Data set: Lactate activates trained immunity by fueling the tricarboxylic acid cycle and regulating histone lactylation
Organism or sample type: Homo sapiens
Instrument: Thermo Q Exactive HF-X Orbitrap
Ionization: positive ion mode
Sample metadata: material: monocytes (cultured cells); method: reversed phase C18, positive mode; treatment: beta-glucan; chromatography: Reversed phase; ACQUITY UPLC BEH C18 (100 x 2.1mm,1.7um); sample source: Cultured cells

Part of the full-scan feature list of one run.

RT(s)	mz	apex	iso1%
575	782.4570	1.2e5	-
575	790.5879	1.2e5	39
576	822.5642	7.4e4	-
576	858.5808	4.3e4	-
578	789.4694	1.3e5	-
578	796.9768	6.5e4	118
580	842.5881	1.7e5	-
580	792.4635	8.5e4	-
582	924.5199	1.9e5	-
582	648.3860	1.7e5	30
582	900.5219	1.6e5	-
582	642.3743	1.0e5	-
582	970.5615	8.5e4	-
582	694.3907	6.8e4	-
582	978.5533	5.0e4	-
582	933.5296	4.5e4	-
583	918.5437	1.7e5	-
585	864.5573	1.2e5	-
587	750.4531	1.9e5	-
587	926.5355	1.9e5	-
587	678.4333	1.8e5	33
587	844.4944	1.8e5	53
587	734.4219	1.7e5	-
587	886.5068	1.6e5	-
587	890.5364	1.5e5	-
587	962.5588	1.5e5	-
587	868.4970	1.5e5	44
587	846.5111	1.4e5	-
587	816.5011	1.4e5	-
587	774.4531	1.4e5	-
587	798.4910	1.2e5	-
587	772.4377	1.2e5	-
587	740.4485	1.1e5	-
587	902.5737	1.1e5	-
587	902.5008	9.3e4	-
587	804.4996	9.2e4	-
587	884.4909	9.1e4	-
587	842.5144	8.8e4	-
587	802.4833	8.3e4	-
587	842.4781	8.1e4	-
